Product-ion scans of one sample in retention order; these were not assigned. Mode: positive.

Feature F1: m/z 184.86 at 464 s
| m/z | rel. int. |
|---|---|
| 169.88 | 2 |
| 166.80 | 100 |
| 165.95 | 12 |
| 165.11 | 6 |
| 156.83 | 5 |
| 155.62 | 2 |
| 154.42 | 8 |
| 153.02 | 11 |
| 150.38 | 2 |
| 149.01 | 28 |
| 138.93 | 8 |
| 122.85 | 5 |
| 120.93 | 10 |
| 109.08 | 5 |
| 101.19 | 4 |
| 85.71 | 3 |
| 84.79 | 4 |
| 70.13 | 3 |

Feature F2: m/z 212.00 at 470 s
| m/z | rel. int. |
|---|---|
| 198.21 | 5 |
| 194.88 | 23 |
| 193.75 | 15 |
| 193.07 | 19 |
| 185.65 | 3 |
| 176.63 | 6 |
| 175.01 | 10 |
| 170.57 | 2 |
| 169.64 | 4 |
| 166.09 | 2 |
| 158.86 | 4 |
| 149.95 | 24 |
| 149.01 | 100 |
| 146.44 | 4 |
| 134.94 | 5 |
| 133.24 | 1 |
| 127.02 | 3 |
| 108.96 | 3 |
| 100.08 | 3 |
| 94.91 | 3 |

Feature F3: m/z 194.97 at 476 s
| m/z | rel. int. |
|---|---|
| 180.31 | 5 |
| 179.34 | 6 |
| 177.63 | 1 |
| 176.95 | 100 |
| 176.28 | 37 |
| 170.67 | 7 |
| 166.34 | 7 |
| 162.93 | 62 |
| 159.54 | 7 |
| 152.96 | 4 |
| 138.03 | 84 |
| 136.45 | 7 |
| 132.50 | 44 |
| 124.84 | 5 |
| 121.98 | 14 |
| 121.01 | 9 |
| 88.71 | 31 |
| 72.92 | 13 |
| 59.48 | 14 |

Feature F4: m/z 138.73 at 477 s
| m/z | rel. int. |
|---|---|
| 124.90 | 16 |
| 120.75 | 100 |
| 110.82 | 6 |
| 109.76 | 12 |
| 96.87 | 10 |
| 93.00 | 16 |
| 80.84 | 4 |

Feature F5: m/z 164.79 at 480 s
| m/z | rel. int. |
|---|---|
| 164.64 | 42 |
| 150.57 | 26 |
| 149.60 | 52 |
| 146.86 | 39 |
| 137.33 | 5 |
| 136.50 | 6 |
| 135.77 | 10 |
| 134.46 | 28 |
| 133.77 | 34 |
| 132.73 | 56 |
| 131.76 | 24 |
| 123.02 | 100 |
| 122.05 | 12 |
| 121.40 | 18 |
| 116.40 | 57 |
| 106.85 | 7 |
| 105.94 | 16 |
| 105.08 | 11 |
| 102.91 | 80 |
| 89.88 | 17 |
| 89.19 | 21 |
| 76.54 | 19 |

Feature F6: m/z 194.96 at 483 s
| m/z | rel. int. |
|---|---|
| 191.97 | 4 |
| 180.56 | 4 |
| 178.15 | 6 |
| 176.83 | 88 |
| 175.73 | 23 |
| 166.61 | 8 |
| 164.28 | 4 |
| 162.96 | 29 |
| 159.34 | 15 |
| 150.73 | 16 |
| 149.00 | 3 |
| 138.05 | 100 |
| 136.14 | 11 |
| 132.97 | 15 |
| 122.11 | 6 |
| 106.66 | 2 |
| 88.77 | 6 |
| 72.85 | 19 |

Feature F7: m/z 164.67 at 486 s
| m/z | rel. int. |
|---|---|
| 164.45 | 63 |
| 150.25 | 24 |
| 149.63 | 14 |
| 146.91 | 100 |
| 145.81 | 24 |
| 137.02 | 8 |
| 136.38 | 18 |
| 134.77 | 12 |
| 132.79 | 35 |
| 131.50 | 12 |
| 130.73 | 6 |
| 128.08 | 10 |
| 122.89 | 4 |
| 121.72 | 22 |
| 120.57 | 19 |
| 118.89 | 11 |
| 108.93 | 11 |
| 106.73 | 14 |
| 105.79 | 14 |
| 104.84 | 34 |
| 102.84 | 48 |
| 100.33 | 12 |
| 90.32 | 11 |

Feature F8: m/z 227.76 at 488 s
| m/z | rel. int. |
|---|---|
| 227.68 | 4 |
| 213.69 | 4 |
| 210.76 | 100 |
| 209.75 | 14 |
| 208.85 | 76 |
| 198.86 | 2 |
| 196.99 | 7 |
| 190.99 | 28 |
| 185.97 | 4 |
| 182.85 | 6 |
| 180.79 | 5 |
| 173.04 | 3 |
| 162.88 | 5 |
| 155.66 | 2 |
| 152.82 | 4 |
| 148.88 | 3 |
| 134.67 | 2 |
| 126.92 | 2 |
| 120.94 | 2 |
| 114.09 | 6 |
| 112.39 | 2 |
| 109.11 | 7 |
| 107.82 | 2 |
| 96.76 | 6 |
| 94.99 | 4 |
| 86.96 | 4 |
| 82.85 | 4 |

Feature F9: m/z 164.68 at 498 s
| m/z | rel. int. |
|---|---|
| 164.87 | 24 |
| 162.88 | 11 |
| 152.49 | 3 |
| 149.96 | 16 |
| 146.84 | 80 |
| 145.89 | 25 |
| 137.21 | 5 |
| 134.64 | 30 |
| 133.72 | 11 |
| 132.82 | 100 |
| 131.06 | 14 |
| 125.50 | 23 |
| 124.24 | 19 |
| 121.65 | 39 |
| 120.65 | 19 |
| 116.81 | 14 |
| 107.91 | 12 |
| 106.83 | 32 |
| 102.69 | 67 |
| 93.93 | 30 |
| 90.93 | 9 |
| 89.86 | 14 |
| 81.01 | 6 |
| 76.73 | 6 |
| 58.93 | 9 |

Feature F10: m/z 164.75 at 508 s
| m/z | rel. int. |
|---|---|
| 164.56 | 100 |
| 150.73 | 13 |
| 149.70 | 37 |
| 146.74 | 93 |
| 134.71 | 61 |
| 133.82 | 13 |
| 132.67 | 87 |
| 125.57 | 15 |
| 122.88 | 31 |
| 121.89 | 86 |
| 120.70 | 24 |
| 119.46 | 14 |
| 108.82 | 9 |
| 106.77 | 15 |
| 105.13 | 27 |
| 102.71 | 63 |
| 89.02 | 21 |

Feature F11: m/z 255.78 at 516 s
| m/z | rel. int. |
|---|---|
| 238.87 | 100 |
| 238.07 | 36 |
| 236.73 | 38 |
| 226.66 | 3 |
| 221.06 | 12 |
| 219.80 | 2 |
| 218.93 | 36 |
| 214.24 | 4 |
| 209.02 | 6 |
| 207.81 | 3 |
| 203.00 | 6 |
| 200.69 | 34 |
| 199.55 | 2 |
| 198.72 | 2 |
| 194.89 | 4 |
| 176.75 | 8 |
| 172.40 | 3 |
| 170.96 | 17 |
| 164.13 | 1 |
| 163.10 | 4 |
| 144.19 | 10 |
| 141.97 | 7 |
| 136.73 | 7 |
| 110.71 | 6 |

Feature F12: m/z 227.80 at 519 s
| m/z | rel. int. |
|---|---|
| 228.16 | 3 |
| 210.76 | 100 |
| 209.79 | 7 |
| 208.81 | 32 |
| 198.98 | 11 |
| 194.89 | 4 |
| 191.02 | 5 |
| 185.08 | 2 |
| 180.91 | 4 |
| 176.77 | 8 |
| 168.46 | 2 |
| 162.79 | 1 |
| 149.14 | 3 |
| 135.23 | 4 |
| 134.19 | 3 |
| 121.16 | 1 |
| 120.55 | 2 |
| 119.04 | 2 |
| 113.95 | 11 |
| 111.93 | 2 |
| 87.13 | 1 |

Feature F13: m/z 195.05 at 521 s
| m/z | rel. int. |
|---|---|
| 194.94 | 10 |
| 192.68 | 4 |
| 184.43 | 9 |
| 180.58 | 43 |
| 177.98 | 6 |
| 176.77 | 70 |
| 173.89 | 10 |
| 162.83 | 73 |
| 158.87 | 27 |
| 157.36 | 15 |
| 152.85 | 16 |
| 150.49 | 6 |
| 148.89 | 52 |
| 138.08 | 100 |
| 137.06 | 10 |
| 135.83 | 4 |
| 134.66 | 4 |
| 132.56 | 26 |
| 122.99 | 13 |
| 121.82 | 5 |
| 121.18 | 6 |
| 112.85 | 4 |
| 105.25 | 18 |
| 88.92 | 35 |

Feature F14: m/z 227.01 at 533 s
| m/z | rel. int. |
|---|---|
| 226.79 | 4 |
| 216.12 | 10 |
| 214.82 | 4 |
| 211.69 | 3 |
| 209.63 | 6 |
| 208.88 | 100 |
| 208.06 | 47 |
| 206.67 | 9 |
| 196.44 | 2 |
| 195.02 | 47 |
| 193.82 | 2 |
| 191.12 | 24 |
| 190.51 | 11 |
| 182.73 | 2 |
| 176.84 | 3 |
| 169.61 | 3 |
| 168.88 | 7 |
| 167.02 | 27 |
| 165.86 | 2 |
| 156.51 | 3 |
| 144.94 | 9 |
| 126.74 | 14 |
| 114.04 | 24 |
| 112.76 | 4 |
| 110.92 | 5 |
| 94.99 | 7 |
| 80.91 | 4 |

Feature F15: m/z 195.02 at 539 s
| m/z | rel. int. |
|---|---|
| 193.21 | 10 |
| 179.85 | 34 |
| 177.86 | 6 |
| 176.86 | 92 |
| 175.94 | 55 |
| 170.65 | 12 |
| 166.69 | 9 |
| 164.44 | 4 |
| 162.94 | 100 |
| 158.69 | 23 |
| 151.02 | 8 |
| 149.82 | 10 |
| 149.05 | 31 |
| 138.06 | 56 |
| 136.94 | 5 |
| 134.94 | 37 |
| 132.87 | 56 |
| 131.05 | 23 |
| 123.23 | 5 |
| 122.18 | 2 |
| 121.39 | 19 |
| 117.76 | 2 |
| 107.05 | 2 |
| 88.79 | 56 |
| 86.76 | 8 |

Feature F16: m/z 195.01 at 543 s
| m/z | rel. int. |
|---|---|
| 194.92 | 22 |
| 184.85 | 11 |
| 180.38 | 4 |
| 176.75 | 100 |
| 175.76 | 7 |
| 162.94 | 56 |
| 161.78 | 2 |
| 158.91 | 25 |
| 152.82 | 11 |
| 151.97 | 10 |
| 151.00 | 17 |
| 149.15 | 10 |
| 138.12 | 55 |
| 134.90 | 11 |
| 132.78 | 37 |
| 122.92 | 17 |
| 101.26 | 15 |
| 99.09 | 7 |
| 88.71 | 5 |
| 71.89 | 8 |
| 59.64 | 5 |

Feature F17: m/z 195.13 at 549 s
| m/z | rel. int. |
|---|---|
| 180.41 | 36 |
| 177.88 | 23 |
| 176.90 | 68 |
| 176.25 | 9 |
| 170.67 | 10 |
| 166.01 | 25 |
| 162.84 | 62 |
| 150.85 | 36 |
| 148.89 | 23 |
| 137.95 | 56 |
| 135.13 | 10 |
| 132.89 | 100 |
| 124.07 | 9 |
| 117.79 | 13 |
| 116.86 | 19 |
| 98.60 | 5 |
| 96.97 | 12 |
| 90.83 | 21 |
| 88.78 | 65 |
| 72.63 | 24 |

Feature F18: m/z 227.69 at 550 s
| m/z | rel. int. |
|---|---|
| 222.86 | 6 |
| 210.63 | 71 |
| 209.84 | 15 |
| 208.84 | 100 |
| 202.59 | 2 |
| 200.79 | 8 |
| 198.67 | 12 |
| 195.02 | 3 |
| 192.49 | 11 |
| 190.87 | 25 |
| 180.72 | 2 |
| 176.78 | 5 |
| 167.01 | 5 |
| 162.74 | 2 |
| 156.93 | 8 |
| 153.33 | 7 |
| 149.17 | 6 |
| 144.25 | 1 |
| 137.22 | 2 |
| 125.05 | 3 |
| 123.07 | 3 |
| 120.90 | 19 |
| 115.16 | 5 |
| 114.02 | 20 |
| 112.19 | 6 |
| 98.68 | 4 |
| 84.34 | 7 |

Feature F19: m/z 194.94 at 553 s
| m/z | rel. int. |
|---|---|
| 180.78 | 21 |
| 177.02 | 100 |
| 176.38 | 23 |
| 170.87 | 19 |
| 164.69 | 12 |
| 163.35 | 48 |
| 162.22 | 10 |
| 159.16 | 15 |
| 156.95 | 12 |
| 151.93 | 27 |
| 150.91 | 17 |
| 150.17 | 6 |
| 140.84 | 6 |
| 138.65 | 7 |
| 138.03 | 63 |
| 134.90 | 16 |
| 132.84 | 78 |
| 122.22 | 17 |
| 121.07 | 18 |
| 116.47 | 40 |
| 112.98 | 9 |
| 111.03 | 12 |
| 108.74 | 5 |
| 107.27 | 14 |
| 88.64 | 52 |
| 80.90 | 6 |

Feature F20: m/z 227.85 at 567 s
| m/z | rel. int. |
|---|---|
| 216.38 | 4 |
| 213.19 | 2 |
| 210.76 | 100 |
| 209.93 | 10 |
| 208.89 | 17 |
| 195.77 | 2 |
| 191.76 | 1 |
| 191.07 | 8 |
| 185.92 | 1 |
| 180.93 | 3 |
| 167.15 | 1 |
| 156.89 | 2 |
| 152.85 | 2 |
| 148.95 | 2 |
| 140.79 | 2 |
| 138.93 | 4 |
| 134.96 | 3 |
| 123.17 | 2 |
| 114.81 | 2 |
| 114.09 | 11 |
| 112.89 | 2 |
| 96.90 | 2 |
| 94.85 | 2 |
| 84.96 | 1 |
| 82.48 | 3 |

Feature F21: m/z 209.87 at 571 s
| m/z | rel. int. |
|---|---|
| 195.48 | 9 |
| 192.66 | 100 |
| 190.78 | 27 |
| 187.69 | 7 |
| 177.71 | 9 |
| 176.72 | 12 |
| 175.06 | 3 |
| 174.31 | 22 |
| 172.80 | 20 |
| 167.01 | 3 |
| 163.32 | 4 |
| 159.98 | 3 |
| 152.96 | 11 |
| 149.81 | 5 |
| 148.89 | 5 |
| 138.73 | 12 |
| 135.26 | 6 |
| 132.84 | 12 |
| 131.66 | 4 |
| 130.76 | 25 |
| 105.01 | 22 |
| 100.75 | 12 |
| 92.78 | 10 |

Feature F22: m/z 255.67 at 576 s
| m/z | rel. int. |
|---|---|
| 255.75 | 3 |
| 240.73 | 6 |
| 238.80 | 100 |
| 238.02 | 58 |
| 236.97 | 85 |
| 228.35 | 8 |
| 225.20 | 8 |
| 220.92 | 9 |
| 219.81 | 4 |
| 218.84 | 7 |
| 215.72 | 3 |
| 200.13 | 6 |
| 195.02 | 14 |
| 193.83 | 17 |
| 177.20 | 30 |
| 171.00 | 13 |
| 152.95 | 13 |
| 151.91 | 11 |
| 96.88 | 7 |

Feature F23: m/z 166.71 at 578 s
| m/z | rel. int. |
|---|---|
| 166.60 | 13 |
| 152.61 | 33 |
| 151.64 | 6 |
| 149.50 | 2 |
| 148.89 | 100 |
| 148.12 | 19 |
| 138.97 | 4 |
| 137.89 | 11 |
| 134.83 | 29 |
| 133.93 | 8 |
| 132.24 | 2 |
| 130.40 | 3 |
| 124.98 | 12 |
| 120.85 | 11 |
| 119.98 | 21 |
| 103.62 | 6 |
| 102.85 | 9 |
| 86.88 | 4 |

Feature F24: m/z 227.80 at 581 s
| m/z | rel. int. |
|---|---|
| 228.12 | 3 |
| 210.78 | 100 |
| 209.93 | 15 |
| 208.87 | 38 |
| 198.90 | 2 |
| 194.85 | 3 |
| 193.80 | 1 |
| 192.76 | 3 |
| 191.97 | 4 |
| 191.12 | 5 |
| 184.75 | 2 |
| 181.06 | 3 |
| 177.15 | 2 |
| 173.61 | 1 |
| 171.03 | 13 |
| 162.35 | 6 |
| 150.52 | 2 |
| 134.83 | 3 |
| 120.96 | 2 |
| 114.02 | 20 |
| 106.93 | 2 |
| 95.17 | 4 |
| 84.86 | 1 |
| 80.75 | 3 |

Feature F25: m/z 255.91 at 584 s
| m/z | rel. int. |
|---|---|
| 252.63 | 2 |
| 241.14 | 4 |
| 240.02 | 2 |
| 238.83 | 100 |
| 238.21 | 36 |
| 227.08 | 2 |
| 222.81 | 2 |
| 220.71 | 12 |
| 218.91 | 7 |
| 199.30 | 7 |
| 196.56 | 1 |
| 195.81 | 5 |
| 194.71 | 2 |
| 192.82 | 2 |
| 185.18 | 12 |
| 184.55 | 2 |
| 173.01 | 10 |
| 156.65 | 3 |
| 155.15 | 3 |
| 126.64 | 3 |
| 122.82 | 2 |
| 114.82 | 2 |
| 114.06 | 5 |
| 110.96 | 1 |

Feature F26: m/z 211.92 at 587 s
| m/z | rel. int. |
|---|---|
| 196.52 | 2 |
| 194.82 | 11 |
| 193.61 | 4 |
| 192.87 | 6 |
| 182.80 | 3 |
| 178.77 | 1 |
| 174.99 | 2 |
| 174.35 | 1 |
| 165.04 | 1 |
| 163.18 | 1 |
| 160.84 | 2 |
| 151.17 | 2 |
| 150.57 | 1 |
| 149.94 | 16 |
| 148.95 | 100 |
| 140.94 | 2 |
| 139.04 | 1 |
| 122.76 | 2 |
| 121.76 | 1 |
| 108.97 | 1 |
| 96.83 | 2 |
| 86.95 | 1 |

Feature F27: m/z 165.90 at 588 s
| m/z | rel. int. |
|---|---|
| 151.70 | 16 |
| 150.54 | 4 |
| 148.67 | 100 |
| 147.59 | 12 |
| 146.50 | 14 |
| 140.74 | 5 |
| 137.91 | 8 |
| 137.08 | 6 |
| 132.44 | 4 |
| 130.93 | 9 |
| 122.91 | 6 |
| 121.15 | 7 |
| 119.47 | 5 |
| 102.76 | 2 |
| 95.18 | 7 |
| 55.76 | 3 |

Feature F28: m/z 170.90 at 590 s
| m/z | rel. int. |
|---|---|
| 168.29 | 1 |
| 153.53 | 1 |
| 152.85 | 100 |
| 152.11 | 21 |
| 150.55 | 1 |
| 142.98 | 3 |
| 139.59 | 1 |
| 138.90 | 10 |
| 135.06 | 11 |
| 124.72 | 5 |
| 123.64 | 2 |
| 115.02 | 1 |
| 110.72 | 6 |
| 108.92 | 2 |
| 106.98 | 7 |
| 100.85 | 1 |
| 98.81 | 3 |
| 92.67 | 4 |
| 85.85 | 1 |
| 83.02 | 5 |
| 79.78 | 1 |
| 70.94 | 3 |
| 68.90 | 2 |

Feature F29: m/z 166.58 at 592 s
| m/z | rel. int. |
|---|---|
| 166.61 | 4 |
| 165.06 | 2 |
| 152.83 | 7 |
| 152.00 | 7 |
| 149.61 | 6 |
| 148.70 | 100 |
| 134.79 | 2 |
| 133.71 | 19 |
| 130.93 | 21 |
| 124.14 | 6 |
| 122.82 | 5 |
| 120.98 | 6 |
| 120.22 | 3 |
| 117.07 | 3 |
| 109.12 | 15 |
| 106.86 | 9 |
| 104.90 | 11 |
| 95.22 | 5 |
| 82.55 | 5 |

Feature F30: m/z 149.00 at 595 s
| m/z | rel. int. |
|---|---|
| 134.55 | 48 |
| 132.75 | 23 |
| 131.79 | 3 |
| 130.88 | 25 |
| 120.99 | 10 |
| 116.63 | 100 |
| 115.38 | 8 |
| 108.99 | 9 |
| 106.73 | 4 |
| 105.04 | 8 |
| 102.87 | 7 |
| 93.02 | 11 |
| 72.90 | 31 |

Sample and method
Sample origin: Pseudomonas aeruginosa
Acquired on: LCQ Advantage
Sample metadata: treatment: taurolithocholic acid (TLCA); strain: PA14
Project: Biofilm inhibitor taurolithocholic acid alters colony morphology, specialized metabolism, and virulence of Pseudomonas aeruginosa
Keywords: Bile acids, biofilms, taurolithocholic acid
